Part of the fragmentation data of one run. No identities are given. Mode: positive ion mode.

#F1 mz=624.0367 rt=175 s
331.958:242 393.975:335 413.980:311 415.975:301 455.991:271 475.997:350 477.993:630 540.010:1411 541.010:287 558.020:474 622.034:10000 624.037:322

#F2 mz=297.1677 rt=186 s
96.984:1816 133.066:2399 165.127:1447 179.997:6704 181.083:1993 183.135:3086 188.086:1887 198.009:3069 207.993:5996 209.989:2822 226.001:2434 227.013:1482 228.000:1835 238.001:10000 239.006:2292 239.993:1552 247.086:1447 258.018:1622

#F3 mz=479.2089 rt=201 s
133.064:5693 134.071:842 157.025:896 163.042:887 164.043:1005 167.085:923 167.118:1068 211.111:959 222.105:1384 224.083:887 238.123:10000 239.124:1304 250.126:1357 268.134:5347 269.137:2452 343.139:878 449.198:1257 479.210:1213

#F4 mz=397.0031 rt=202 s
100.065:599 112.994:870 115.961:848 130.019:709 139.006:950 143.060:717 169.066:1426 204.033:8613 205.038:1791 206.029:1608 209.079:775 220.028:10000 221.032:1016 222.023:1798 241.078:680 243.090:768 267.996:1440 397.001:607

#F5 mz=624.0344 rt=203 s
331.953:257 393.970:381 415.973:230 455.986:326 475.993:354 477.989:617 540.005:1426 541.007:251 558.015:558 622.028:10000 624.032:274

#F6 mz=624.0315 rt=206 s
133.067:205 393.970:391 415.972:228 455.987:278 475.993:345 477.990:548 540.005:1157 558.015:465 622.029:10000 624.033:325

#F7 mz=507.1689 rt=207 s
105.071:1315 133.066:8994 134.071:1132 189.023:7603 190.028:1278 207.034:10000 208.038:1231 225.043:9946 226.047:2542 243.055:6875 244.058:1105 282.072:2080 284.085:1294 314.061:1000 328.075:1194 339.091:1724 357.100:3608 375.112:6182

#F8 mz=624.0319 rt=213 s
393.971:388 413.977:241 455.988:353 475.992:367 477.988:613 540.006:1171 541.005:207 558.016:456 622.028:10000 624.033:315

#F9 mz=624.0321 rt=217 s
331.954:216 393.971:417 413.977:249 415.971:251 455.988:208 475.993:323 477.988:535 540.005:1126 541.007:255 558.016:423 622.028:10000 624.035:312

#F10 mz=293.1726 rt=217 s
123.002:332 128.063:710 129.071:1639 158.978:10000 159.980:908 160.975:6870 161.978:556 162.971:597 240.071:327 275.039:322 277.036:299

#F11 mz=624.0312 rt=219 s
331.953:258 393.970:423 413.977:219 415.972:211 455.989:317 475.993:441 477.989:501 540.005:1393 541.007:221 558.016:565 622.029:10000 624.030:321

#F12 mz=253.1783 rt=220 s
115.034:1124 115.962:1693 121.098:997 123.082:1076 131.091:1250 136.932:1013 141.067:934 163.103:1218 167.036:1108 167.105:1013 172.986:1092 178.943:918 195.036:1155 195.061:997 200.005:1060 219.060:1044 229.056:949 253.178:10000

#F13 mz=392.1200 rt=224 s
102.055:3936 120.088:1782 136.078:3333 149.023:1597 154.092:1713 159.114:4675 172.979:1805 214.044:1852 231.056:3403 235.002:2500 257.102:2568 307.118:1782 311.094:1805 316.069:2361 360.073:2014 372.136:10000 373.137:2893 390.146:9468

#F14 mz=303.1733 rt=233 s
110.074:1281 116.018:1578 129.068:1368 129.105:1158 133.065:1492 142.160:1666 155.001:1210 157.108:1421 158.978:10000 159.009:1193 173.036:1140 186.126:1333 189.020:1228 196.998:1385 200.145:5229 211.149:1281 217.055:1176 237.100:1930

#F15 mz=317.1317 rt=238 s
95.084:1965 119.023:1923 123.082:1945 123.116:2115 133.065:1923 137.097:2222 139.072:2820 151.145:1987 152.152:1902 193.160:2991 195.136:10000 196.139:3845 225.036:1837 249.868:1794 255.157:2115 256.155:2115 277.137:5386 295.198:1752

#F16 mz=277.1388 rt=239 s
105.067:775 110.112:814 133.073:930 152.940:801 157.913:878 158.974:917 160.972:1356 162.969:775 170.959:750 171.062:917 173.138:930 193.081:840 201.044:1783 207.026:814 239.110:762 243.082:788 270.102:762 277.139:10000

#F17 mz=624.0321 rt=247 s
331.953:291 393.971:421 413.977:226 455.986:255 475.993:326 477.990:529 540.006:1263 558.015:497 622.029:10000 624.030:275

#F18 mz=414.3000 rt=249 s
136.931:1486 214.086:2191 225.043:1621 257.094:2573 259.180:2822 274.120:6064 275.123:1361 287.187:1423 290.150:1324 295.203:1274 313.154:1436 313.207:1547 317.123:6025 318.127:2228 330.183:4382 337.211:1460 373.187:10000 374.189:5435

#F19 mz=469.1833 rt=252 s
103.116:966 133.065:2009 134.071:966 144.136:1013 165.096:1365 170.029:1104 184.071:1013 200.970:1013 212.140:1119 237.219:981 242.983:997 246.085:1196 280.261:1426 293.168:1841 311.257:1411 319.117:2040 329.290:1058 469.181:10000

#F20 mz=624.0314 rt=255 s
289.942:223 393.971:481 413.977:287 415.975:228 455.986:302 475.994:267 477.989:569 540.005:1379 558.015:461 622.029:10000 624.032:313

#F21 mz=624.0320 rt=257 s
331.953:231 393.970:312 413.978:214 455.987:378 475.992:319 477.990:541 540.005:1263 558.017:422 622.029:10000 624.031:374

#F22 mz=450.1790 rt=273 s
133.066:10000 203.033:1296 208.063:1179 208.884:1195 209.036:1212 209.125:1179 219.178:2593 221.121:2627 225.043:1666 239.162:1768 243.052:1785 243.104:1161 250.968:1262 263.170:1246 298.849:1229 323.229:1212 340.856:1229 353.088:1750

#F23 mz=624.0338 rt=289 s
331.954:255 393.971:392 413.977:215 415.970:247 455.986:415 475.992:371 477.989:538 540.004:1163 541.009:225 558.014:381 622.029:10000 624.034:322

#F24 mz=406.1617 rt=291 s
101.059:350 147.115:1157 175.015:8125 176.017:371 181.027:462 193.029:409 227.044:1476 231.076:1896 232.083:495 275.065:3167 276.070:554 331.127:10000 332.132:2859 332.196:424 333.130:527 385.002:371 387.188:1696 388.190:607

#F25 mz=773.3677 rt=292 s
119.086:371 175.015:1364 184.072:1008 231.074:352 275.061:572 290.096:261 331.126:10000 332.129:1787 361.141:327 370.204:267 373.182:264 387.188:8110 388.191:1185 391.231:333 409.166:408 437.184:471 609.884:270 629.536:311

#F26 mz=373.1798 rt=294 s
102.973:695 124.984:662 139.005:684 165.942:662 175.019:5005 176.019:739 182.047:706 202.901:695 211.216:816 229.019:695 231.082:794 268.268:10000 269.271:1874 270.268:1025 276.988:838 309.147:739 317.110:1797 318.117:717

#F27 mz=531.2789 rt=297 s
107.088:325 119.089:10000 120.092:810 133.067:1849 135.083:784 263.131:1226 264.133:213

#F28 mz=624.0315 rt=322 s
351.962:210 393.972:339 413.977:217 415.972:205 455.986:278 475.993:323 477.991:513 540.005:1370 558.015:560 622.028:10000 624.033:272

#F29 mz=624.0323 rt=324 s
351.959:226 393.970:348 413.977:262 415.972:231 455.986:345 475.993:485 477.990:564 540.005:1575 541.007:243 558.015:470 622.029:10000 624.034:452

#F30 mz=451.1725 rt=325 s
121.105:600 133.065:765 142.989:495 167.087:555 184.073:795 192.959:720 205.004:540 233.148:615 249.044:622 257.117:502 266.992:600 311.259:1785 312.265:1080 329.146:510 331.221:720 385.255:495 408.273:525 451.174:10000

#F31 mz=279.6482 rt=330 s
98.986:1830 104.110:3684 110.978:3076 112.993:1969 118.922:1517 119.016:1337 125.002:5186 136.934:3691 154.946:1403 162.948:5449 166.063:3340 177.100:1124 180.960:3264 181.026:2346 184.075:10000 192.959:1722 198.969:2847 240.100:4609

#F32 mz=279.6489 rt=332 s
98.986:2260 104.111:2825 112.991:2260 117.074:2015 118.922:3652 125.001:5459 135.925:3484 136.932:5195 154.939:1978 162.949:5049 163.020:2241 180.959:7363 181.024:3276 184.075:10000 210.968:2147 239.096:2015 240.102:7192 264.268:2581

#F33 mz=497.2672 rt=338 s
98.986:1262 120.969:1731 155.009:1489 184.076:4402 242.191:1262 259.241:1392 272.106:1521 282.279:1925 283.295:1230 303.195:1133 313.272:5063 337.275:3528 439.222:2346 455.185:2023 457.233:10000 458.233:2185 473.194:3010 474.201:1230

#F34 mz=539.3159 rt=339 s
104.109:3774 146.984:2178 162.950:340 184.075:1407 240.102:463 319.197:355 320.199:346 334.962:331 337.208:595 337.275:2144 455.191:503 473.201:1382 483.251:10000 484.252:1288 502.258:436 502.331:1086 503.333:500 539.314:692

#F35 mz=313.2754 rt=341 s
91.040:4094 102.093:4736 104.035:3625 108.054:3567 111.048:4443 125.110:3801 149.131:3567 154.950:3684 179.143:4329 185.022:3508 195.119:3567 210.969:3625 260.969:5674 272.290:4502 276.194:4153 293.214:9414 294.213:7720 298.320:10000

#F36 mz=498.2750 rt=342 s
98.984:731 106.050:293 109.101:366 155.010:1598 173.019:1001 184.071:1346 239.232:651 260.049:205 313.269:10000 314.272:1838 315.275:258 326.264:1005 327.266:227 393.233:387

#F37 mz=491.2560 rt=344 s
98.982:829 124.998:482 133.061:1240 135.110:506 141.069:513 155.004:2078 184.067:10000 186.997:553 217.002:545 233.050:490 245.094:553 279.944:490 313.271:608 337.259:1635 338.264:916 339.255:482 473.173:632 473.278:656

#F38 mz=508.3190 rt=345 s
98.983:649 104.104:1719 105.066:215 109.101:231 124.996:997 140.065:261 155.005:551 173.015:270 184.067:10000 185.071:642 258.099:204 325.263:436 337.259:2595 338.263:800 339.265:214 455.169:241 490.306:548 508.318:1161

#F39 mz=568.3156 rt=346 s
104.104:2058 124.996:451 133.097:204 136.989:227 184.067:10000 185.068:387 239.091:207 258.097:419 292.969:224 300.281:346 331.184:250 337.190:256 337.220:276 473.173:213 505.184:256 508.214:227 550.307:399 568.316:1508

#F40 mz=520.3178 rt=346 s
104.104:1395 124.996:764 146.978:681 166.057:275 184.067:10000 185.073:555 186.069:299 207.992:248 258.105:253 313.261:872 314.271:246 337.260:392 339.276:392 381.212:244 459.232:380 473.181:347 502.308:474 520.318:1223

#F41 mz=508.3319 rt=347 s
94.964:355 104.107:1425 124.997:758 140.068:567 149.136:338 154.945:355 166.061:429 184.072:10000 185.075:914 237.105:472 305.169:368 325.272:429 337.272:1650 364.286:476 490.318:442 491.321:502 506.348:390 508.330:2269

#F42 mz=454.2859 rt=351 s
98.984:266 155.008:518 239.232:379 282.273:2036 283.275:321 313.268:10000 314.270:2189 315.272:317

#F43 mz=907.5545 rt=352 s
155.007:217 216.058:435 282.273:704 313.267:10000 314.269:1716 393.230:801 436.271:2308 437.274:595 454.282:9585 455.284:1685 456.286:324

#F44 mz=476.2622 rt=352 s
120.964:626 136.929:901 154.936:508 176.989:599 194.999:1638 290.927:657 308.936:964 313.265:4468 314.268:1057 337.266:599 339.280:770 415.211:1326 433.220:10000 434.223:1923 435.223:825 449.184:1412 467.194:892 476.262:515

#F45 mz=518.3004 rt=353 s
104.104:2448 146.976:1842 184.068:981 313.262:2159 314.264:447 415.206:215 459.229:10000 460.232:2461 461.234:373 478.309:236 518.300:1316

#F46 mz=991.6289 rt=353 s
104.104:949 184.067:1876 478.310:450 496.321:10000 497.323:2373 498.325:368 991.630:1394

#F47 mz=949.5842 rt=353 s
104.104:909 184.067:2094 478.309:396 496.320:10000 497.323:2422 498.325:411

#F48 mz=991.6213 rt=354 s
104.104:2695 184.066:4641 185.068:314 258.097:208 478.304:1350 479.306:428 496.317:10000 497.045:348 497.318:6948 498.319:951 510.327:335 599.406:267 991.620:2529

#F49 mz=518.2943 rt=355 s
104.103:3022 105.106:235 146.975:2135 162.940:211 184.066:418 313.257:2200 314.260:513 415.200:258 459.224:10000 460.227:1940 461.229:303 478.302:370 518.293:1375

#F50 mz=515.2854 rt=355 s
104.103:3770 146.975:1628 162.940:565 180.949:466 184.064:494 240.087:334 313.257:2040 314.261:222 415.199:256 449.174:338 459.224:10000 460.226:1193 475.187:262 478.231:290 478.302:985 479.306:245 485.751:350 515.286:327

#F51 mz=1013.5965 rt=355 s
104.103:4353 105.106:303 184.065:389 313.257:254 459.223:3164 460.225:866 496.312:807 510.326:460 515.286:472 515.787:392 518.293:10000 519.296:2690 520.302:411 762.934:385 763.438:393 1011.089:270 1011.595:233 1013.596:1199

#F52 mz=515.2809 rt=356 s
104.102:4736 105.105:432 146.974:2080 162.938:347 176.981:268 180.948:457 184.063:710 240.086:338 313.254:3069 314.258:317 415.196:254 449.170:316 459.219:10000 460.220:1097 478.298:1031 479.302:273 485.742:315 515.285:256

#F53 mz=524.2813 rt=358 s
98.983:620 106.047:432 109.099:336 135.114:329 149.130:283 155.007:1554 173.017:1509 184.069:688 247.234:341 265.245:1199 266.249:330 339.279:10000 340.283:2395 341.285:250 352.275:1237 353.278:268 419.242:422 483.230:219

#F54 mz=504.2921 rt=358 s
107.085:1528 119.083:1247 120.963:694 121.098:768 133.099:845 135.115:858 176.986:935 194.999:1486 228.970:721 289.243:667 306.270:687 313.262:1562 332.287:1495 339.280:1747 363.279:5708 364.281:1605 365.257:10000 366.261:2148

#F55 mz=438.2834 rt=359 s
136.930:445 165.089:451 184.071:594 235.124:513 242.065:495 266.277:10000 267.280:2473 281.090:476 284.286:2542 286.281:470 287.181:458 320.192:470 321.191:445 364.244:563 369.205:544 420.271:792 422.321:507 438.280:501

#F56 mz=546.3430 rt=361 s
104.106:1747 124.998:571 146.980:527 166.061:256 184.070:10000 185.073:729 258.104:201 339.282:391 363.282:266 485.250:291 528.331:394 546.343:1859

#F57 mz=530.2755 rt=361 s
91.053:2463 103.038:5142 105.068:2539 109.102:1628 119.084:2778 121.100:1960 131.085:2212 133.100:3237 145.099:2471 157.047:6782 161.130:2603 171.113:1471 184.070:2783 203.177:2651 330.273:1577 387.282:5693 388.283:3110 389.260:10000

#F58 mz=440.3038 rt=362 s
98.983:6030 133.062:1512 142.023:1615 155.009:2681 161.964:1117 173.021:5239 176.992:1185 180.102:1151 266.279:10000 267.281:3281 284.286:3574 299.289:3213 335.148:1151 337.192:1959 339.211:2183 376.055:1168 397.256:1564 420.277:1598

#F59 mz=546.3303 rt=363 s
104.103:2023 124.996:651 146.977:1359 184.066:10000 185.070:721 186.070:220 258.099:342 339.275:958 340.278:287 363.271:247 485.242:970 486.242:203 528.320:364 546.328:1576

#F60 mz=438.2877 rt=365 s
79.103:270 125.003:376 133.066:293 155.008:522 198.052:326 235.162:406 257.066:273 264.268:326 266.279:10000 267.282:1951 268.284:306 284.289:2668 285.298:489 293.315:263 364.248:772 420.278:659 421.276:333 438.287:1355

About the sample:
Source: Homo sapiens
Mass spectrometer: maXis
Study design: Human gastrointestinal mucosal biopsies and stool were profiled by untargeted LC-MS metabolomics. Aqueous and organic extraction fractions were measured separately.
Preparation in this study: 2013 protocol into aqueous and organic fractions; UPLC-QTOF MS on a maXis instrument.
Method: organic extract, maXis
Material: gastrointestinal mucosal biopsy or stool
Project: Human dataset
Accession: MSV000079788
